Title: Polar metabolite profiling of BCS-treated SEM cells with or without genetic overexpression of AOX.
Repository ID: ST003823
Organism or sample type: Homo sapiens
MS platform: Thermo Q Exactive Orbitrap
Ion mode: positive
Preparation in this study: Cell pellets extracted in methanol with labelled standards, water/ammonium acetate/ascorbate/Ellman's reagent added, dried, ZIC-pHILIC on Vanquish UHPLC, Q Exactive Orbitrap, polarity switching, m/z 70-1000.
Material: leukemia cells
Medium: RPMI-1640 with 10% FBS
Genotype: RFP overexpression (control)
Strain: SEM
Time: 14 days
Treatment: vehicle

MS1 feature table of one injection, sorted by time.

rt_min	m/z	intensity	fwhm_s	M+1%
6.78	462.985	3.8e4	29	-
6.81	205.104	3.4e5	14	-
6.81	227.086	2.6e5	14	-
6.81	173.165	1.7e5	15	-
6.81	304.050	1.7e5	38	-
6.81	145.072	1.4e5	12	-
6.81	134.081	1.2e5	18	-
6.81	133.072	1.2e5	14	-
6.81	165.113	3.7e4	38	-
6.83	263.041	5.0e4	59	-
6.83	247.042	5.0e4	30	-
6.86	345.085	1.9e5	38	25
6.86	214.032	1.2e5	33	-
6.86	159.149	9.6e4	12	-
6.86	261.120	5.9e4	24	-
6.91	202.118	6.8e4	30	-
6.91	102.091	4.6e4	18	-
6.94	148.097	2.6e5	23	-
6.94	367.092	1.7e5	21	-
6.94	246.074	6.0e4	54	-
6.94	299.111	5.2e4	38	-
6.94	397.143	3.8e4	8	-
6.96	229.154	1.3e5	29	-
6.96	300.068	1.0e5	18	-
6.96	166.097	6.6e4	14	-
6.99	214.143	4.0e5	12	11
6.99	130.086	2.1e5	21	-
6.99	358.195	4.0e4	15	-
6.99	182.032	3.7e4	15	-
7.01	203.139	4.4e5	17	10
7.01	232.042	1.7e5	29	-
7.01	309.040	6.0e4	24	-
7.01	380.993	5.8e4	15	-
7.01	85.028	4.1e4	18	-
7.01	243.964	3.6e4	11	-
7.04	162.998	8.8e4	11	-
7.04	142.122	6.8e4	107	-
7.04	174.997	5.9e4	18	-
7.04	112.099	4.0e4	12	-
7.06	181.028	5.2e5	29	-
7.06	444.378	1.8e5	114	33
7.06	461.357	1.4e5	83	-
7.06	721.501	1.2e5	91	50
7.06	103.039	9.5e4	21	-
7.06	157.133	8.9e4	42	-
7.06	162.008	6.8e4	29	-
7.06	166.122	6.6e4	11	-
7.06	132.095	5.9e4	9	-
7.06	428.382	3.9e4	14	-
7.09	139.119	3.5e5	6	-
7.09	150.058	3.4e5	9	-
7.09	249.107	2.8e5	6	-
7.09	140.002	2.8e5	29	-
7.09	176.139	2.1e5	8	-
7.09	138.048	1.9e5	6	-
7.09	86.096	1.8e5	6	-
7.09	124.024	1.5e5	35	-
7.09	206.077	1.2e5	36	-
7.09	222.055	1.1e5	33	-
7.09	210.100	9.9e4	23	-
7.09	183.061	6.1e4	44	-
7.09	142.035	5.9e4	32	-
7.09	302.242	4.8e4	30	-
7.09	199.001	4.2e4	21	-
7.09	286.248	4.2e4	38	-
7.09	162.112	3.7e4	15	-
7.11	241.079	2.2e5	9	-
7.11	159.185	2.0e5	77	-
7.11	806.934	8.7e4	7	-
7.11	89.107	6.2e4	41	-
7.11	184.144	5.4e4	10	-
7.11	227.102	4.6e4	12	-
7.11	120.070	4.0e4	11	-
7.14	219.097	5.2e5	10	9
7.14	776.959	3.3e5	12	34
7.14	164.091	2.5e5	12	-
7.14	299.084	1.7e5	12	-
7.14	600.073	1.5e5	7	-
7.14	205.081	1.4e5	9	-
7.14	410.967	1.4e5	12	-
7.14	413.140	1.4e5	9	-
7.14	201.087	1.1e5	12	-
7.14	198.087	7.1e4	7	-
7.14	224.039	6.5e4	14	-
7.14	287.087	6.4e4	6	-
7.14	429.999	6.4e4	6	-
7.14	288.202	5.9e4	9	-
7.14	601.332	5.1e4	10	-
7.14	177.088	4.6e4	8	-
7.14	202.107	4.3e4	27	-
7.14	179.128	4.0e4	20	-
7.14	216.086	4.0e4	9	-
7.16	139.050	5.4e5	10	-
7.16	189.087	4.7e5	10	-
7.16	158.045	3.6e5	9	-
7.16	245.076	3.5e5	9	-
7.16	754.976	2.8e5	7	32
7.16	167.081	2.5e5	10	-
7.16	250.050	1.6e5	78	-
7.16	172.060	1.5e5	12	-
